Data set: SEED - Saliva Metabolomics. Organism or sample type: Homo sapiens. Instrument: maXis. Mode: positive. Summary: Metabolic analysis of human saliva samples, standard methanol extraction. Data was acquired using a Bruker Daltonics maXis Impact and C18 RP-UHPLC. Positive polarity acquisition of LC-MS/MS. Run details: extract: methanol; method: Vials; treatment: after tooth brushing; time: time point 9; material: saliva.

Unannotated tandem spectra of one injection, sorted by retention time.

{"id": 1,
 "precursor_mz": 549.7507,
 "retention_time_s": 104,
 "msms": [[477.246, 601], [472.712, 936], [454.204, 637], [398.204, 3293], [323.169, 833], [301.152, 976], [266.116, 481], [252.137, 1962], [247.108, 842], [245.135, 1395], [244.130, 8662], [241.082, 456], [228.105, 438], [227.104, 1131], [226.120, 1037], [224.143, 474], [195.112, 765], [167.118, 479], [156.087, 705], [155.082, 10000], [147.077, 3777], [130.051, 915], [128.090, 750], [127.087, 8042], [126.056, 759], [115.088, 411], [84.044, 583], [70.066, 2274]]}

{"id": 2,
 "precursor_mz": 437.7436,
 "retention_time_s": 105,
 "msms": [[381.234, 1180], [380.230, 5034], [372.225, 525], [312.180, 634], [284.179, 723], [283.177, 5508], [252.135, 1215], [245.133, 927], [244.130, 7139], [227.103, 724], [226.120, 428], [196.114, 391], [195.114, 1499], [187.127, 389], [186.125, 3364], [172.109, 393], [167.118, 914], [156.085, 756], [155.082, 8179], [147.077, 2103], [130.106, 389], [130.050, 460], [129.103, 4673], [128.090, 991], [127.087, 10000], [126.055, 1985], [98.060, 1285], [70.065, 3762]]}

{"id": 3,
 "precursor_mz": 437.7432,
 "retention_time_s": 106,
 "msms": [[381.233, 1175], [380.230, 4917], [372.225, 531], [312.179, 737], [284.180, 1094], [283.178, 5474], [252.135, 1075], [245.133, 914], [244.130, 7134], [227.103, 832], [195.114, 1382], [187.128, 486], [186.124, 3433], [172.109, 370], [167.119, 849], [156.085, 853], [155.082, 7324], [147.077, 1969], [130.106, 430], [130.050, 551], [129.103, 4597], [128.090, 812], [127.087, 10000], [127.054, 421], [126.055, 2029], [98.060, 1270], [84.081, 364], [70.065, 3323]]}

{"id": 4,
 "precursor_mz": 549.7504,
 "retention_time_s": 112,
 "msms": [[547.306, 798], [546.797, 746], [538.287, 479], [477.247, 685], [473.212, 698], [472.716, 1260], [437.209, 492], [398.203, 1422], [323.172, 656], [301.151, 575], [266.114, 812], [252.134, 1805], [245.133, 1200], [244.129, 10000], [227.107, 787], [226.119, 1062], [212.140, 492], [195.113, 842], [167.118, 814], [156.085, 764], [155.082, 9946], [147.076, 3264], [130.051, 796], [128.088, 598], [127.087, 8013], [126.056, 718], [115.089, 506], [70.065, 1763]]}

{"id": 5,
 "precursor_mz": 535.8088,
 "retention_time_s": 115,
 "msms": [[535.808, 2247], [477.284, 460], [463.272, 569], [380.228, 541], [366.218, 598], [283.178, 403], [269.161, 350], [254.162, 1021], [252.134, 759], [245.133, 1069], [244.130, 10000], [237.137, 392], [227.104, 1305], [226.120, 545], [195.115, 928], [176.110, 765], [167.118, 392], [162.113, 751], [155.082, 2551], [147.077, 4119], [130.051, 933], [129.103, 645], [127.087, 2032], [126.055, 603], [112.087, 325], [98.060, 328], [84.044, 411], [70.065, 1128]]}

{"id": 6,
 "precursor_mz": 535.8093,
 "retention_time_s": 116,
 "msms": [[535.810, 2715], [477.284, 464], [477.247, 385], [463.270, 645], [380.231, 995], [366.215, 603], [283.177, 677], [269.161, 791], [254.162, 1542], [252.136, 523], [245.132, 1208], [244.130, 10000], [237.136, 512], [227.103, 1127], [226.118, 628], [195.114, 984], [176.111, 1242], [167.117, 469], [162.114, 1148], [157.110, 569], [155.082, 2135], [147.077, 3574], [130.051, 920], [129.103, 848], [127.087, 1278], [126.055, 878], [112.088, 409], [70.065, 1366]]}

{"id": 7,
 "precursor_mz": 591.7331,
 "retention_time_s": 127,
 "msms": [[591.731, 10000], [583.720, 1709], [583.219, 1881], [572.229, 1045], [569.724, 1997], [569.223, 2654], [530.711, 1813], [528.205, 1870], [527.704, 2861], [519.196, 1676], [518.699, 2590], [507.704, 1017], [505.199, 1617], [504.701, 3440], [496.698, 1096], [463.681, 1873], [463.181, 2352], [455.177, 1813], [454.672, 2864], [441.675, 1394], [441.173, 3435], [440.674, 6602], [438.238, 1127], [394.654, 1193], [386.142, 3137], [372.144, 2261], [155.082, 1198], [110.072, 1183]]}

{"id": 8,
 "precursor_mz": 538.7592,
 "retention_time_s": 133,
 "msms": [[536.304, 945], [535.806, 703], [477.243, 778], [380.230, 1210], [366.214, 782], [349.188, 655], [323.168, 589], [283.176, 675], [254.161, 969], [252.133, 1271], [246.117, 687], [245.114, 3965], [244.129, 10000], [227.102, 1426], [226.117, 1328], [213.125, 966], [195.112, 1098], [176.110, 1296], [167.118, 748], [164.111, 742], [162.113, 673], [155.081, 4041], [147.077, 5029], [130.050, 1217], [129.102, 1473], [127.086, 3054], [126.055, 862], [70.065, 1942]]}

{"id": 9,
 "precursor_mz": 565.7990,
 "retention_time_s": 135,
 "msms": [[557.297, 2057], [556.793, 2109], [509.288, 1967], [508.287, 6011], [473.761, 3591], [473.260, 5396], [424.734, 3479], [411.235, 4143], [376.710, 2291], [376.208, 4697], [335.172, 1627], [327.682, 1765], [323.172, 1428], [283.140, 6372], [267.116, 1641], [266.114, 9355], [244.130, 10000], [238.119, 1500], [226.119, 3933], [195.113, 2233], [186.087, 2338], [168.076, 3467], [167.118, 1835], [155.081, 2023], [147.077, 2390], [129.103, 2423], [126.055, 2986], [70.065, 2146]]}

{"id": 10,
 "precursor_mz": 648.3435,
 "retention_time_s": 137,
 "msms": [[648.343, 6318], [624.328, 679], [527.291, 564], [526.793, 986], [526.291, 1407], [495.252, 732], [477.282, 1186], [398.204, 981], [385.709, 572], [385.208, 1515], [381.198, 3298], [380.229, 1956], [337.183, 1938], [336.682, 4160], [323.184, 790], [322.685, 1636], [301.151, 636], [288.157, 4341], [283.176, 1129], [274.159, 2195], [246.117, 1377], [245.113, 10000], [244.130, 671], [225.099, 1176], [195.112, 649], [157.109, 568], [129.103, 1575], [70.065, 676]]}

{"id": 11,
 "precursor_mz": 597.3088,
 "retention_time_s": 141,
 "msms": [[597.309, 662], [551.294, 478], [523.273, 473], [521.275, 561], [520.774, 1757], [520.273, 2852], [472.248, 857], [471.747, 1421], [423.722, 1460], [423.221, 2463], [374.694, 906], [349.187, 1210], [293.114, 555], [292.129, 875], [253.132, 955], [252.134, 2563], [244.129, 454], [226.119, 484], [195.113, 1133], [167.117, 696], [156.084, 1088], [155.081, 10000], [136.075, 853], [128.089, 548], [127.086, 6641], [126.054, 1103], [98.060, 488], [70.065, 1382]]}

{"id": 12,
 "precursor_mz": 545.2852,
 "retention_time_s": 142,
 "msms": [[526.295, 3840], [477.280, 2932], [409.732, 1349], [409.230, 2893], [381.231, 2083], [380.228, 8354], [361.206, 1305], [360.704, 3074], [312.178, 2676], [283.176, 5361], [273.119, 2898], [252.134, 2406], [245.131, 1287], [244.129, 10000], [216.098, 4453], [199.071, 1295], [195.113, 2233], [186.123, 2217], [181.060, 1646], [167.118, 1465], [155.081, 7534], [147.076, 2108], [129.102, 2783], [127.086, 5508], [126.055, 3262], [105.066, 3186], [98.060, 1327], [70.065, 2096]]}

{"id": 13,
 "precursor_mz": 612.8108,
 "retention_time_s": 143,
 "msms": [[612.810, 7612], [605.275, 1033], [604.300, 561], [603.332, 638], [584.803, 1300], [584.300, 1688], [536.276, 927], [535.775, 1429], [508.247, 671], [467.278, 1338], [466.274, 4951], [464.248, 540], [380.190, 999], [369.223, 723], [352.196, 550], [269.160, 1094], [254.161, 1969], [252.133, 1309], [226.118, 1196], [213.123, 4011], [212.139, 580], [195.112, 633], [156.084, 792], [155.081, 8301], [128.089, 775], [127.086, 10000], [110.071, 711], [70.065, 1775]]}

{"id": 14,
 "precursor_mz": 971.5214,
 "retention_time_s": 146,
 "msms": [[971.522, 10000], [819.454, 143], [818.452, 544], [817.450, 1221], [729.406, 228], [728.403, 548], [721.401, 198], [720.398, 525], [624.349, 183], [623.346, 574], [600.310, 95], [575.333, 214], [574.331, 698], [526.295, 77], [478.282, 103], [477.279, 356], [447.241, 74], [446.237, 263], [381.230, 88], [380.227, 399], [350.189, 106], [349.185, 473], [283.176, 91], [253.135, 67], [252.133, 470], [195.112, 85], [155.081, 429], [127.086, 106]]}

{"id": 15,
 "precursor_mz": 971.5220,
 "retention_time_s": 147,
 "msms": [[971.521, 10000], [819.454, 155], [818.451, 595], [817.449, 1318], [729.404, 233], [728.401, 597], [721.400, 206], [720.397, 570], [624.348, 201], [623.345, 643], [600.308, 103], [575.332, 215], [574.330, 746], [526.295, 93], [478.280, 95], [477.279, 385], [447.239, 70], [446.237, 264], [381.229, 106], [380.227, 435], [350.188, 109], [349.185, 572], [283.175, 87], [252.133, 587], [244.128, 74], [195.112, 101], [155.081, 518], [127.086, 131]]}

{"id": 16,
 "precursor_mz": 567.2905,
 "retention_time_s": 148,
 "msms": [[526.290, 1003], [525.271, 818], [477.277, 1366], [448.233, 726], [381.231, 848], [380.228, 3245], [349.184, 1215], [283.175, 1837], [281.112, 1091], [263.101, 1720], [253.117, 3647], [252.133, 2925], [245.131, 717], [244.128, 5859], [235.106, 2715], [233.091, 1833], [205.096, 3396], [195.112, 2203], [186.123, 759], [167.117, 1312], [156.083, 1155], [155.081, 10000], [147.076, 1202], [129.102, 1202], [127.086, 7310], [126.054, 2391], [98.060, 1060], [70.065, 2067]]}

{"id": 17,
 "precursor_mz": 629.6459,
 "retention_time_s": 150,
 "msms": [[561.297, 1580], [408.229, 1292], [407.226, 3684], [384.148, 3472], [380.226, 2632], [349.186, 1875], [327.127, 1190], [310.174, 4709], [296.159, 1055], [283.175, 2551], [252.133, 2832], [244.128, 4336], [213.123, 3589], [204.085, 2321], [199.106, 3528], [195.111, 2467], [186.123, 1467], [171.111, 6328], [167.117, 1622], [155.081, 6060], [147.075, 1225], [138.054, 2712], [129.102, 2529], [127.086, 3093], [126.054, 10000], [98.059, 1482], [84.044, 1787], [70.064, 2452]]}

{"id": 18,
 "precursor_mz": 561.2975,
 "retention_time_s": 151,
 "msms": [[561.297, 1411], [504.277, 332], [446.235, 611], [409.231, 357], [408.228, 2727], [407.225, 10000], [350.187, 994], [349.184, 4287], [321.190, 432], [311.177, 1514], [310.174, 7725], [253.136, 809], [252.133, 5015], [224.138, 765], [214.125, 798], [213.122, 6411], [196.115, 328], [195.112, 2568], [167.117, 986], [156.083, 927], [155.081, 9941], [128.089, 294], [127.086, 3665], [126.054, 1593], [116.070, 363], [98.059, 423], [70.065, 607]]}

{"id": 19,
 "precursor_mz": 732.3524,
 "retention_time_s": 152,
 "msms": [[732.352, 10000], [682.355, 719], [588.246, 644], [492.198, 1870], [491.195, 6890], [488.262, 610], [487.760, 1836], [487.259, 3125], [465.204, 296], [464.203, 1661], [463.201, 7148], [445.192, 300], [439.236, 679], [438.735, 1283], [390.709, 727], [390.208, 1755], [341.682, 551], [297.118, 527], [244.128, 962], [240.096, 299], [235.117, 357], [224.113, 721], [195.112, 540], [167.117, 356], [167.092, 826], [155.080, 441], [126.054, 619], [110.071, 3716]]}

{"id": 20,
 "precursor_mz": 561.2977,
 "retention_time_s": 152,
 "msms": [[561.297, 1257], [504.277, 303], [446.236, 552], [409.231, 315], [408.228, 2406], [407.225, 8657], [350.187, 867], [349.184, 3904], [321.190, 371], [311.177, 1345], [310.174, 7168], [253.136, 759], [252.133, 4727], [244.128, 202], [224.138, 720], [214.125, 704], [213.122, 6191], [196.115, 323], [195.112, 2556], [167.117, 1033], [156.084, 863], [155.081, 10000], [128.089, 267], [127.086, 3923], [126.054, 1611], [116.070, 410], [98.060, 489], [70.065, 729]]}

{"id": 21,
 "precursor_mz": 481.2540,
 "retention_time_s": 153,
 "msms": [[467.257, 767], [381.229, 2101], [380.226, 8984], [372.222, 619], [339.164, 947], [312.176, 969], [284.178, 1140], [283.174, 6880], [282.143, 693], [264.133, 787], [252.133, 2056], [245.130, 853], [244.128, 6890], [195.112, 1105], [186.123, 2832], [185.091, 1539], [169.096, 531], [167.117, 559], [167.081, 1671], [157.096, 2006], [156.083, 767], [155.081, 8809], [147.076, 1580], [129.101, 3740], [128.089, 784], [127.086, 10000], [126.054, 1097], [70.065, 2581]]}

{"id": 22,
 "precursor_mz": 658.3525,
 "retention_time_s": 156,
 "msms": [[658.352, 2822], [506.284, 564], [505.283, 3367], [504.279, 10000], [447.242, 449], [446.238, 1613], [418.242, 377], [409.234, 284], [408.230, 1730], [407.228, 7246], [350.190, 894], [349.186, 4402], [321.191, 489], [311.179, 1353], [310.176, 7534], [253.137, 661], [252.134, 3879], [224.139, 576], [214.126, 487], [213.123, 3896], [196.115, 314], [195.113, 2472], [167.118, 769], [156.084, 450], [155.081, 4993], [127.086, 1572], [126.055, 1221], [70.065, 391]]}

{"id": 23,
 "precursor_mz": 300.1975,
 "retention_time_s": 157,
 "msms": [[283.171, 838], [239.146, 346], [195.119, 398], [177.110, 1443], [134.087, 236], [133.084, 5884], [90.062, 333], [89.059, 10000], [87.043, 203]]}

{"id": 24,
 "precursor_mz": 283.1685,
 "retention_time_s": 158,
 "msms": [[252.129, 230], [239.137, 202], [213.117, 352], [175.115, 310], [169.095, 281], [155.078, 640], [143.114, 454], [141.099, 252], [136.056, 295], [133.083, 2954], [129.099, 1125], [127.085, 881], [126.052, 240], [120.076, 231], [116.069, 401], [90.060, 449], [89.058, 10000], [87.042, 310], [86.095, 235], [84.079, 226], [70.063, 562]]}

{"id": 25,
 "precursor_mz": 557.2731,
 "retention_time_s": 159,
 "msms": [[509.277, 1139], [508.275, 3652], [429.235, 951], [424.724, 1023], [411.225, 2632], [407.219, 1870], [376.199, 1282], [363.157, 1342], [349.179, 959], [335.163, 1960], [310.169, 1586], [283.133, 1246], [267.110, 1688], [266.107, 10000], [252.128, 1110], [244.124, 5479], [238.113, 1027], [226.113, 3193], [213.119, 1395], [195.108, 1293], [183.072, 2217], [167.114, 933], [155.078, 2268], [147.073, 1185], [129.099, 1909], [127.084, 1104], [126.052, 1437], [70.063, 2539]]}

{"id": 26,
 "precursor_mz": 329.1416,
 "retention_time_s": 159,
 "msms": [[252.128, 908], [224.134, 334], [213.118, 672], [195.109, 530], [182.076, 227], [173.124, 370], [167.116, 262], [165.051, 611], [155.078, 1638], [136.072, 1010], [127.084, 974], [126.052, 429], [123.042, 202], [121.081, 786], [120.078, 10000], [116.067, 276], [103.052, 814], [98.058, 344], [93.068, 204], [70.063, 1022]]}

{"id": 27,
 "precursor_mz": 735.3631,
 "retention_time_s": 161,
 "msms": [[735.363, 7354], [728.037, 1013], [727.702, 1964], [727.370, 2827], [727.035, 2051], [717.370, 1743], [702.323, 1591], [663.002, 972], [662.670, 1332], [662.338, 1154], [606.270, 1384], [605.272, 3455], [577.280, 2007], [467.272, 1011], [466.270, 3696], [380.176, 1097], [335.145, 1311], [254.159, 1466], [252.130, 1029], [252.107, 1290], [226.117, 2070], [213.121, 3186], [195.111, 1675], [155.080, 7314], [127.085, 10000], [126.054, 1949], [110.070, 3457], [70.064, 2391]]}

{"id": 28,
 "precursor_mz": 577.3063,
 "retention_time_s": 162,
 "msms": [[577.304, 500], [551.291, 666], [501.272, 491], [500.771, 1760], [500.269, 2913], [483.265, 584], [479.235, 424], [454.239, 440], [452.245, 829], [451.744, 1355], [403.719, 1288], [403.218, 2515], [355.193, 502], [354.692, 1209], [349.186, 1157], [253.137, 411], [252.134, 2532], [226.119, 659], [213.124, 1012], [195.113, 1289], [167.117, 676], [156.084, 856], [155.081, 10000], [128.089, 582], [127.086, 6650], [126.055, 1407], [98.060, 682], [70.065, 1257]]}

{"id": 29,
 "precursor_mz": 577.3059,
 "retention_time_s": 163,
 "msms": [[577.303, 579], [551.291, 751], [501.272, 490], [500.771, 1693], [500.269, 2371], [483.265, 564], [479.235, 487], [454.241, 587], [452.245, 735], [451.743, 1410], [403.719, 1183], [403.218, 2502], [355.192, 475], [354.692, 1119], [349.186, 1147], [252.134, 2505], [226.118, 615], [224.139, 424], [213.123, 1304], [195.113, 1571], [167.118, 837], [156.084, 912], [155.081, 10000], [128.089, 603], [127.086, 7598], [126.055, 1642], [98.059, 704], [70.065, 1487]]}

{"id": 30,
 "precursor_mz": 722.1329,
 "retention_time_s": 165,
 "msms": [[720.397, 944], [683.615, 729], [623.350, 1154], [574.334, 880], [478.281, 663], [477.278, 2190], [381.231, 938], [380.228, 4209], [349.187, 1116], [283.177, 2172], [283.140, 1179], [252.134, 2729], [245.132, 1099], [244.129, 8765], [227.104, 684], [226.119, 1632], [195.112, 1851], [186.124, 751], [167.118, 1176], [156.084, 942], [155.081, 10000], [147.076, 1857], [129.102, 1880], [128.090, 626], [127.086, 7388], [126.055, 2217], [98.060, 954], [70.065, 2229]]}

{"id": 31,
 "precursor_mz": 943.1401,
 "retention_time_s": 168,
 "msms": [[943.139, 10000], [928.453, 446], [927.952, 682], [927.451, 787], [876.467, 690], [779.415, 415], [508.287, 626], [488.265, 428], [487.765, 1006], [487.263, 2291], [460.215, 351], [438.736, 557], [390.212, 691], [384.151, 371], [364.168, 375], [363.166, 1921], [335.170, 1577], [323.171, 348], [267.117, 522], [266.113, 4292], [244.129, 1207], [226.118, 553], [195.113, 485], [155.081, 596], [127.087, 475], [126.055, 562], [110.071, 511], [70.065, 574]]}

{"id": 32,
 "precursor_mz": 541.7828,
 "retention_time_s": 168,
 "msms": [[526.297, 2520], [477.280, 1775], [409.229, 1174], [381.230, 1437], [380.229, 5801], [372.227, 681], [363.164, 1776], [360.704, 994], [335.171, 2322], [312.179, 1224], [284.179, 916], [283.176, 4707], [267.117, 1567], [266.113, 10000], [245.131, 844], [244.130, 7471], [238.119, 1265], [195.113, 1542], [186.124, 2128], [183.076, 2086], [167.118, 1616], [155.082, 1267], [147.077, 1755], [129.102, 2423], [127.086, 803], [126.056, 2231], [98.060, 1064], [70.065, 3398]]}

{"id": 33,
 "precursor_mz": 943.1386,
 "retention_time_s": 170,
 "msms": [[943.138, 10000], [940.466, 1022], [927.951, 994], [694.385, 1771], [508.286, 815], [495.769, 777], [487.762, 1154], [487.262, 1469], [464.248, 819], [451.265, 787], [384.150, 1086], [380.227, 1231], [363.165, 2061], [354.178, 956], [347.696, 735], [335.170, 1829], [283.176, 709], [283.139, 876], [266.113, 4500], [244.129, 3584], [226.119, 2432], [204.086, 711], [195.113, 949], [185.092, 901], [157.097, 989], [155.081, 1792], [127.087, 1145], [70.065, 1411]]}

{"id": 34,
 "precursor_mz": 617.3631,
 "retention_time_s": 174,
 "msms": [[617.362, 2028], [559.232, 302], [540.004, 533], [505.283, 1560], [504.280, 4792], [444.208, 279], [409.235, 299], [408.231, 2460], [408.191, 311], [407.228, 10000], [405.250, 609], [377.257, 315], [339.166, 346], [311.177, 1565], [310.176, 7153], [308.197, 806], [226.082, 387], [214.126, 591], [213.124, 5000], [211.144, 1304], [195.113, 2283], [183.149, 1070], [167.118, 686], [126.055, 1450], [116.071, 352], [98.060, 382], [86.096, 382], [70.065, 479]]}

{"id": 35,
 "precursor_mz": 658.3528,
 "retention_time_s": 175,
 "msms": [[658.353, 2673], [506.283, 561], [505.282, 3145], [504.279, 10000], [464.250, 358], [447.240, 356], [446.237, 1816], [408.231, 1935], [407.228, 7334], [350.190, 858], [349.187, 4114], [321.194, 434], [311.180, 1577], [310.176, 8311], [253.136, 712], [252.134, 2927], [244.131, 458], [226.117, 550], [224.139, 468], [214.126, 532], [213.123, 4971], [195.113, 3113], [167.118, 782], [156.085, 545], [155.082, 5166], [127.086, 1736], [126.055, 1462], [70.065, 898]]}

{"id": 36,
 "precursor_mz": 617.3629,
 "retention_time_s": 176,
 "msms": [[617.362, 1991], [505.282, 1709], [504.280, 4995], [444.207, 709], [412.181, 779], [408.231, 2457], [407.228, 10000], [391.160, 1037], [345.140, 699], [339.166, 891], [328.114, 962], [311.175, 2367], [310.176, 6865], [308.196, 927], [294.144, 1438], [244.093, 837], [226.082, 1932], [214.126, 704], [213.123, 4880], [211.144, 1527], [198.087, 689], [195.113, 2573], [183.149, 1247], [181.061, 1243], [148.061, 928], [126.055, 1506], [86.096, 2418], [84.044, 848]]}

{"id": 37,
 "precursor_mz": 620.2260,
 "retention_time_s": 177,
 "msms": [[618.366, 755], [617.363, 1890], [558.015, 487], [540.003, 1307], [505.284, 1600], [504.280, 4697], [477.988, 512], [412.182, 440], [408.231, 2495], [407.228, 10000], [405.249, 740], [328.114, 583], [311.178, 1376], [310.176, 6875], [308.198, 904], [294.144, 435], [227.066, 446], [214.127, 632], [213.124, 5449], [211.144, 1620], [195.113, 2351], [183.150, 1177], [167.118, 638], [148.060, 621], [126.055, 1586], [98.060, 498], [86.096, 1665], [70.065, 468]]}

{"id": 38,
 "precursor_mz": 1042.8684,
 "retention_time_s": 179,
 "msms": [[1042.869, 10000], [1001.473, 530], [999.537, 322], [992.178, 369], [991.846, 462], [991.511, 688], [991.178, 471], [915.991, 480], [915.490, 955], [914.990, 988], [690.361, 456], [689.861, 471], [648.310, 544], [631.283, 368], [548.798, 457], [477.243, 387], [452.269, 434], [451.266, 1727], [420.223, 365], [354.176, 323], [323.172, 336], [266.150, 310], [252.135, 895], [226.119, 605], [213.124, 337], [155.082, 3230], [127.087, 2097], [70.065, 355]]}

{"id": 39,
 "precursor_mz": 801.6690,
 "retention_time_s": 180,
 "msms": [[748.383, 2959], [674.323, 3359], [657.017, 3005], [656.683, 6265], [656.349, 10000], [656.014, 9580], [562.775, 2347], [548.317, 3459], [520.256, 2488], [514.751, 2891], [514.249, 5903], [464.256, 2107], [451.266, 6558], [450.222, 2529], [394.706, 2278], [354.212, 3210], [354.178, 3604], [349.187, 4817], [252.134, 4995], [244.128, 4741], [226.119, 6611], [195.113, 4414], [183.149, 5059], [167.118, 2368], [155.082, 9536], [127.087, 6157], [126.055, 3970], [70.065, 3794]]}

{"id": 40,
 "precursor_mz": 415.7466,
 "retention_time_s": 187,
 "msms": [[396.270, 475], [329.219, 224], [328.217, 2275], [327.213, 10000], [311.181, 514], [310.177, 420], [300.222, 617], [299.219, 3123], [261.163, 473], [253.150, 211], [247.165, 614], [215.133, 649], [214.130, 5586], [213.123, 1367], [199.141, 480], [198.104, 232], [197.104, 2637], [195.112, 488], [172.109, 203], [167.118, 384], [127.088, 261], [126.055, 331], [116.071, 333], [110.071, 234], [98.061, 242], [86.096, 408], [70.065, 1580]]}

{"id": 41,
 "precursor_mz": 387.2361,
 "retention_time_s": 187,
 "msms": [[367.245, 557], [271.195, 1694], [270.192, 10000], [243.201, 368], [242.198, 2854], [225.172, 354], [213.123, 919], [184.126, 1882], [183.150, 264], [174.134, 217], [170.129, 885], [157.109, 1378], [133.086, 226], [120.081, 250], [116.070, 225], [112.087, 439], [89.059, 245], [70.065, 964]]}

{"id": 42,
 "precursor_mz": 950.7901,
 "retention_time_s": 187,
 "msms": [[946.476, 1908], [945.474, 3464], [747.376, 1692], [733.359, 1113], [688.340, 625], [676.336, 936], [650.326, 689], [568.245, 1857], [551.219, 950], [511.223, 769], [496.260, 1375], [495.255, 5278], [478.230, 759], [452.230, 894], [451.229, 3491], [423.231, 746], [354.175, 2529], [297.156, 1586], [286.115, 895], [283.139, 1832], [270.145, 3118], [243.144, 727], [226.119, 4622], [214.126, 1247], [213.123, 10000], [172.072, 629], [155.081, 2576], [127.086, 1041]]}

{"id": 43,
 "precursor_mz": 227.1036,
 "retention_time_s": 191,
 "msms": [[227.105, 1236], [225.066, 671], [207.054, 5210], [205.091, 1426], [205.039, 593], [190.043, 417], [189.044, 7754], [187.031, 657], [183.078, 2269], [181.038, 2466], [163.028, 6733], [161.065, 2896], [148.059, 701], [146.022, 420], [145.017, 10000], [143.002, 684], [139.051, 2859], [137.011, 677], [133.014, 437], [126.043, 1158], [124.993, 850], [119.002, 3352], [117.039, 901], [115.007, 399], [113.037, 444], [104.032, 687], [100.991, 4863], [98.975, 440]]}

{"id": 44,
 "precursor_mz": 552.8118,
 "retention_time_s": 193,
 "msms": [[544.273, 554], [529.312, 1144], [464.296, 490], [432.259, 550], [383.228, 536], [367.244, 967], [363.166, 865], [335.207, 749], [335.171, 1232], [329.706, 878], [281.179, 2355], [280.137, 1642], [279.134, 10000], [270.193, 3203], [267.117, 544], [266.148, 520], [266.114, 4214], [242.198, 1122], [233.154, 1403], [225.171, 508], [219.156, 558], [195.113, 1112], [184.126, 5962], [183.149, 490], [170.129, 1205], [157.109, 671], [136.076, 730], [70.065, 1943]]}

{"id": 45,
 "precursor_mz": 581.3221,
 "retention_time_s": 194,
 "msms": [[544.276, 680], [529.313, 710], [521.316, 427], [432.261, 433], [424.265, 782], [407.242, 446], [363.203, 396], [358.718, 523], [358.216, 1196], [335.207, 508], [328.216, 734], [327.213, 3818], [310.190, 1819], [309.690, 3298], [299.218, 830], [295.693, 796], [280.137, 1874], [279.134, 10000], [266.150, 539], [261.163, 3635], [247.166, 1321], [214.130, 1790], [213.138, 974], [199.141, 547], [197.103, 1361], [195.112, 872], [126.055, 523], [70.065, 1655]]}

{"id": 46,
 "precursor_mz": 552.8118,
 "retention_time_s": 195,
 "msms": [[544.274, 505], [529.310, 1026], [464.296, 533], [432.257, 605], [367.243, 812], [363.201, 515], [335.208, 645], [330.209, 409], [329.704, 887], [281.178, 2283], [280.137, 1786], [279.134, 10000], [271.196, 522], [270.192, 3774], [266.152, 566], [266.112, 1234], [242.197, 1176], [238.155, 490], [233.154, 1246], [225.172, 665], [219.156, 566], [195.113, 1210], [184.126, 6167], [170.129, 1323], [167.118, 453], [157.108, 668], [126.054, 572], [70.065, 2009]]}

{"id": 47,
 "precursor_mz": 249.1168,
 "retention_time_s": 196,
 "msms": [[249.117, 2759], [234.073, 566], [233.070, 9038], [231.054, 608], [227.104, 4136], [225.065, 791], [215.059, 427], [207.054, 6753], [205.091, 2954], [196.086, 573], [190.047, 626], [189.044, 9517], [187.029, 539], [183.077, 2903], [181.039, 2556], [174.073, 891], [164.031, 427], [163.028, 7808], [161.065, 4961], [152.060, 573], [148.057, 836], [145.017, 10000], [143.001, 861], [139.052, 4067], [137.012, 650], [126.044, 1049], [119.001, 2322], [100.991, 3567]]}

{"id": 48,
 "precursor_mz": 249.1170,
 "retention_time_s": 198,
 "msms": [[249.117, 1285], [233.068, 3931], [227.105, 1176], [215.022, 5024], [207.054, 3623], [205.090, 1658], [203.029, 1542], [197.012, 10000], [189.044, 4258], [185.017, 1425], [183.077, 1790], [180.006, 1271], [179.002, 7979], [167.008, 1534], [163.028, 3069], [161.993, 1315], [161.065, 3389], [160.991, 9326], [149.011, 1454], [147.984, 1476], [145.016, 3418], [131.001, 3945], [123.044, 1125], [119.002, 1161], [117.003, 1125], [105.033, 4434], [100.991, 2118], [98.975, 1425]]}

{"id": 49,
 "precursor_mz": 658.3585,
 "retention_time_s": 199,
 "msms": [[658.359, 776], [578.338, 712], [545.278, 541], [544.274, 1364], [519.797, 613], [519.295, 725], [483.779, 600], [481.287, 1013], [453.291, 928], [435.753, 1085], [435.252, 1956], [421.255, 603], [387.228, 1958], [386.726, 4194], [372.729, 1081], [368.204, 1582], [338.701, 1608], [338.200, 3909], [330.184, 1135], [324.202, 1359], [280.137, 1792], [279.134, 10000], [266.150, 735], [233.130, 801], [195.113, 911], [155.082, 561], [126.055, 576], [70.065, 995]]}

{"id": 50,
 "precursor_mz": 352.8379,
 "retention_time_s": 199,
 "msms": [[326.134, 384], [324.152, 559], [310.156, 727], [301.149, 433], [277.138, 768], [260.134, 372], [241.129, 324], [225.098, 2549], [208.070, 560], [207.087, 577], [197.103, 1281], [180.076, 347], [179.094, 649], [167.092, 582], [165.079, 323], [157.106, 375], [155.093, 370], [152.082, 1028], [140.082, 340], [120.080, 3308], [112.086, 923], [111.075, 765], [110.071, 10000], [103.054, 372], [102.055, 335], [93.044, 588], [83.060, 504], [70.065, 1127]]}

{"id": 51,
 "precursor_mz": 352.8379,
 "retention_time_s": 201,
 "msms": [[345.180, 310], [310.156, 850], [294.168, 391], [277.140, 774], [242.126, 429], [225.098, 2278], [208.073, 579], [207.087, 498], [197.102, 875], [195.087, 339], [180.076, 502], [179.092, 534], [167.093, 366], [164.090, 329], [157.107, 365], [156.079, 296], [155.093, 334], [152.082, 918], [122.070, 305], [121.084, 464], [120.081, 3555], [112.087, 1260], [111.074, 635], [110.071, 10000], [102.055, 317], [93.044, 402], [83.060, 564], [70.064, 1833]]}
